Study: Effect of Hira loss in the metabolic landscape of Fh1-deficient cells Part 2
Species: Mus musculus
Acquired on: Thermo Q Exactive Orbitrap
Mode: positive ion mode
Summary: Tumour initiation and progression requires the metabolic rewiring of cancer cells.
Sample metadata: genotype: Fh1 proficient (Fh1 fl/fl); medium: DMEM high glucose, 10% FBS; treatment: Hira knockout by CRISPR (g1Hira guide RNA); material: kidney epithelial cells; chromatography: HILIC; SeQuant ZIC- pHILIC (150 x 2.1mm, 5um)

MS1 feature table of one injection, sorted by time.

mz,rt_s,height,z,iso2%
714.559,819,5.5e5,-,-
779.700,819,2.7e5,-,-
779.335,819,2.0e5,-,-
659.901,819,1.5e5,-,-
857.468,819,1.4e5,-,-
193.134,821,1.5e5,-,-
744.770,821,1.3e5,-,-
659.593,821,1.3e5,-,-
831.195,821,1.2e5,-,-
823.424,821,1.1e5,-,-
779.244,821,1.1e5,-,-
710.364,821,1.0e5,-,-
98.984,822,8.2e5,-,-
714.726,822,7.8e5,-,-
779.518,822,4.7e5,-,-
779.973,824,2.0e5,-,-
709.791,824,1.9e5,-,-
202.180,824,1.2e5,-,-
289.257,824,9.4e4,-,-
212.127,825,2.9e5,-,-
212.061,825,2.6e5,-,-
214.647,825,1.8e5,-,-
659.824,825,1.7e5,-,-
547.971,825,1.7e5,-,-
329.159,825,1.4e5,-,-
262.050,825,1.1e5,-,-
599.979,825,1.1e5,-,-
604.920,825,1.1e5,-,-
506.958,826,9.8e5,1,-
444.031,826,5.1e5,-,-
528.940,826,2.9e5,-,-
523.972,826,1.3e5,-,-
621.442,826,1.2e5,-,-
98.984,827,7.3e5,-,-
369.249,829,5.1e5,1,-
185.128,829,2.5e5,-,-
659.747,830,2.3e5,-,-
466.013,830,1.2e5,-,-
101.107,830,1.0e5,-,-
212.064,831,1.6e5,-,-
